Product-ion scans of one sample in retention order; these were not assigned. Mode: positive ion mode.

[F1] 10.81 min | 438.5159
157.918	33
185.885	34
200.989	34
214.254	36
242.281	100
301.176	29
323.059	30
326.837	37
357.183	38
371.158	28
375.211	24
376.793	31
377.791	41
436.491	64

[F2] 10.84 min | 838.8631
218.120	15
226.950	100
229.150	17
294.940	33
329.025	18
362.927	47
380.182	16
404.788	13
412.901	17
430.864	14
430.921	38
436.862	14
498.893	28
539.312	16
566.889	37
580.287	15
584.254	19
617.514	50
619.517	13
634.879	33
642.192	13
702.862	77
758.575	13
770.834	35
774.766	16
790.239	14
796.321	13
805.367	18

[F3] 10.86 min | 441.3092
214.251	6
242.287	5
270.315	4
306.913	5
362.350	4
371.161	4
391.216	5
406.206	6
407.218	4
436.113	4
438.501	100
439.275	7
439.353	5
439.505	56

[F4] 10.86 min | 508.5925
140.959	47
226.952	53
233.117	29
256.264	66
256.296	34
256.896	56
285.295	29
305.176	40
310.845	34
371.162	60
373.159	39
395.218	40
422.459	30
441.297	100
442.305	54
442.868	34
471.791	29
484.372	48
505.392	29
506.356	29
506.406	35
506.464	31
506.544	38

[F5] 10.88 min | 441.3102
158.965	6
306.894	7
377.290	4
438.501	95
439.505	100

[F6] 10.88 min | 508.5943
226.947	38
240.272	37
252.879	47
254.880	35
256.259	70
256.306	35
264.761	34
265.260	47
270.312	41
282.307	36
284.294	85
285.298	33
312.313	44
315.151	46
371.181	53
439.144	41
441.285	100
442.306	67
453.788	34
471.791	34
489.801	39
490.520	41
505.112	34
506.652	39

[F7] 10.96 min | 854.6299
158.971	8
175.082	8
184.075	9
189.009	10
226.950	21
242.924	8
242.968	10
362.927	15
413.290	8
419.328	9
430.930	8
438.505	39
439.505	27
440.497	8
441.298	100
442.310	9
446.828	10
498.914	9
670.795	9
684.588	7
718.633	63
719.633	36
720.639	8
720.845	9
777.978	7
781.707	7
851.561	7
852.612	7

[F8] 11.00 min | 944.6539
184.891	23
200.067	25
200.958	23
226.950	55
242.926	23
279.160	24
306.896	25
376.276	25
422.886	22
430.905	23
438.507	32
439.512	26
441.296	30
442.310	24
461.217	23
494.568	31
522.593	47
524.599	28
524.834	34
525.347	28
566.875	28
632.326	26
702.851	25
718.635	32
760.792	25
823.783	24
914.799	25
942.608	100

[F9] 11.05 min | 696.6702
135.113	34
141.051	49
158.968	49
162.131	24
163.037	27
181.183	29
226.952	24
240.273	25
247.236	26
260.899	26
264.268	54
266.260	27
271.282	28
282.280	98
283.282	42
300.288	84
311.296	30
329.241	26
371.166	30
373.259	24
426.158	29
464.261	28
467.275	61
509.749	27
569.378	26
660.644	40
678.641	100
679.636	85

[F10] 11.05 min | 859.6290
171.005	7
226.946	12
227.952	7
261.179	6
320.862	10
350.331	6
410.470	8
438.411	8
438.502	33
439.508	11
440.494	7
441.296	100
442.301	28
443.296	8
447.910	6
481.301	7
492.882	8
533.269	7
583.253	10
590.836	7
609.264	11
634.884	7
697.337	7
718.629	13
719.629	17
720.632	8
856.477	7
856.544	10

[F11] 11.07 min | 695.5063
163.039	21
222.136	22
226.946	29
235.117	23
264.264	33
265.258	52
282.278	100
283.275	30
284.284	32
300.285	31
301.287	35
311.289	21
343.927	20
358.202	22
391.242	31
392.254	20
403.371	20
438.388	29
490.877	24
660.630	56
678.638	90
679.645	42
680.648	21
682.511	20
691.483	44
692.096	27
692.456	21
693.468	32

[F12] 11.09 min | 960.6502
226.952	6
413.258	5
441.288	5
504.248	5
533.279	5
559.266	6
560.274	6
561.273	5
587.266	11
588.257	6
604.328	9
619.278	4
622.143	4
632.321	36
633.323	15
645.309	9
646.306	5
650.320	6
673.303	5
717.365	7
718.359	100
718.626	5
719.359	38
720.366	13
859.573	4
872.841	4
928.604	6
930.595	4

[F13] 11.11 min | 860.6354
226.946	11
294.949	8
311.181	7
319.149	9
320.862	14
353.081	9
409.123	9
438.499	32
439.502	21
441.295	100
442.296	56
443.301	17
480.856	11
482.322	11
517.293	8
553.453	8
557.440	8
583.244	15
592.820	8
609.258	14
695.482	8
710.377	8
718.631	13
719.632	11
720.649	13
796.753	7
831.545	8
858.430	7

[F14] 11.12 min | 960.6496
226.948	6
438.505	4
455.325	6
501.263	5
508.532	4
519.291	5
559.262	5
560.280	9
587.253	8
590.297	4
591.297	5
604.320	8
605.321	6
606.334	5
632.318	38
633.320	12
634.328	7
646.309	4
650.334	6
692.859	4
718.358	100
719.361	51
720.362	12
721.354	9
927.632	5
928.590	9
929.597	6

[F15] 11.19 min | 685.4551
158.960	67
187.144	78
209.105	50
219.205	57
228.947	59
261.207	59
263.118	52
268.978	52
311.203	52
312.208	49
315.162	70
328.126	65
343.229	60
352.846	60
362.921	92
366.891	51
379.906	62
383.233	60
387.234	49
430.924	66
483.347	60
644.959	72
660.497	52
668.470	56
682.448	66
682.613	57
683.438	100
683.494	72

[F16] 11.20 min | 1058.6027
158.962	19
161.050	8
222.973	9
226.950	55
228.955	10
300.120	7
308.914	8
345.020	7
361.236	8
362.924	100
363.933	10
379.925	12
430.920	8
431.929	8
447.900	8
449.067	8
498.906	7
564.398	8
652.018	10
661.444	7
718.639	22
719.638	12
760.438	9
865.504	11
869.282	9
940.859	10
986.641	8
989.726	7

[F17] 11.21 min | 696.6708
139.150	14
149.125	13
187.046	12
187.079	12
226.261	16
226.958	25
235.133	13
242.937	19
264.262	20
265.268	45
273.266	18
282.277	100
283.283	14
300.288	38
321.152	13
363.256	15
376.674	14
423.254	13
441.237	14
494.957	14
604.480	14
660.624	27
662.634	18
678.637	61
679.094	12
679.647	20
692.867	15
694.441	16

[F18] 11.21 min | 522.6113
95.082	31
163.146	34
184.888	22
226.258	20
250.877	20
268.297	20
270.315	24
271.316	25
310.305	24
320.859	25
334.095	37
385.166	29
386.847	25
405.762	21
432.344	23
465.527	23
478.534	19
482.107	23
488.843	23
506.375	19
507.411	20
511.769	21
519.357	25
519.470	20
519.578	37
520.182	19
520.371	19
520.579	100

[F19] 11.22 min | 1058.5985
90.978	12
158.963	13
226.951	100
228.951	10
242.922	8
294.951	7
352.903	8
362.925	84
367.998	8
379.236	11
434.303	9
456.242	7
498.906	8
506.537	10
508.566	9
509.560	8
555.836	8
566.866	9
597.245	8
606.400	8
637.437	8
651.898	8
718.624	17
721.655	10
890.800	10
1040.892	7
1054.942	8
1055.693	10

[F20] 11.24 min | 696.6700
126.089	16
139.141	16
154.090	16
187.144	17
211.212	16
214.042	18
228.052	18
264.268	66
265.259	32
270.276	19
277.133	19
282.279	100
283.279	30
300.289	37
301.295	30
312.278	16
319.357	15
342.847	19
390.961	16
434.403	16
491.981	16
610.903	18
627.465	17
660.626	22
678.639	59
679.639	32
693.492	16
694.461	29

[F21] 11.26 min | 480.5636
149.013	20
158.961	18
228.286	19
229.270	22
243.262	29
254.995	17
256.296	24
338.149	17
341.220	16
342.209	18
346.890	21
366.895	18
413.253	20
414.861	27
439.127	15
441.293	100
442.295	59
442.337	18
443.288	18
444.919	17
476.533	20
477.268	19
478.539	25
478.747	22

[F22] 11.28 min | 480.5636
158.965	15
226.948	26
228.260	13
229.269	10
251.047	15
254.277	12
256.303	15
268.303	11
272.154	10
301.162	10
367.680	11
435.095	14
436.980	14
439.177	12
441.215	15
441.294	100
441.470	12
442.294	30
464.509	11
477.306	10
478.540	22
478.751	19

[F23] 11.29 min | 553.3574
441.213	10
497.277	100
498.278	33
515.286	5
538.305	5
550.628	8
551.622	5

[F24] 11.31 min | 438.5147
102.927	67
130.878	79
185.891	79
214.251	74
242.279	93
243.287	82
268.851	70
270.973	63
299.125	67
301.166	93
348.742	100
371.160	47
402.899	65
427.251	61
433.146	65

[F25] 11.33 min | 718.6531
137.015	86
145.101	70
158.961	70
186.214	97
226.943	66
230.254	66
242.106	58
242.924	100
243.940	72
320.860	72
340.224	62
364.225	58
371.251	72
394.207	69
398.200	66
398.303	65
434.337	76
447.312	72
460.279	62
467.273	66
480.522	56
583.747	82
598.535	70
675.474	75
715.598	79
716.488	58
716.528	72
716.597	68

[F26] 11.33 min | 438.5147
57.042	60
138.077	70
171.003	67
172.113	56
186.889	76
214.247	79
242.286	89
243.284	56
245.226	60
249.150	68
284.292	65
315.156	89
371.181	100
413.197	73
429.411	62
436.235	86
436.509	59

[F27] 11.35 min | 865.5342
158.965	45
216.917	27
226.948	47
227.946	27
230.986	31
287.158	28
320.861	29
326.337	23
362.942	29
375.285	25
388.865	22
389.852	25
430.931	29
457.825	23
459.210	21
533.243	26
566.890	29
570.754	27
583.253	100
583.357	24
584.245	35
584.290	21
585.245	22
585.291	28
609.278	28
610.263	42
633.422	22
758.790	22

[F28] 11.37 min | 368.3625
175.100	12
184.888	9
211.102	7
230.983	8
231.097	8
252.872	11
254.979	11
274.019	10
282.314	100
282.354	9
283.318	39
284.338	8
287.107	11
287.130	10
290.153	9
298.313	10
308.329	28
310.091	7
324.325	15
325.801	9
326.340	61
327.345	31
328.357	10
366.186	7
366.213	7
366.269	11

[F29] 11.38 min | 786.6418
100.111	5
104.993	9
226.950	20
242.917	7
308.897	7
320.860	5
335.209	8
362.259	6
440.296	5
452.233	6
467.353	5
572.732	7
582.846	5
606.766	7
644.776	5
650.764	6
667.385	8
718.497	6
718.630	100
718.841	7
719.212	6
719.635	33
720.637	19
720.862	5
739.438	7
740.610	6
741.609	9
783.409	5

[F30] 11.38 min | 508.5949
109.101	49
198.185	54
226.943	43
242.115	48
256.261	91
256.306	100
257.270	47
257.298	40
270.317	84
280.858	46
284.304	53
291.188	52
354.373	57
378.890	41
407.326	44
425.139	41
439.265	43
441.292	53
455.438	41
456.862	39
463.180	51
465.784	44
480.180	43
482.119	43
490.515	58
503.816	41
505.519	40
506.566	83

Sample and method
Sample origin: Cyanobacteria
Mass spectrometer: maXis
Study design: A library of chromatographic fractions from cyanobacteria collections was profiled by LC-MS/MS for molecular networking and natural product discovery. Runs are plate-well fractions plus DMSO and solvent blanks; no treatment comparison is designed.
Preparation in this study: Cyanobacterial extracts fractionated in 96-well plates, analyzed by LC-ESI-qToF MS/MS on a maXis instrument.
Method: LC-ESI-qToF MS/MS, maXis
Data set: Cyanobacteria
MassIVE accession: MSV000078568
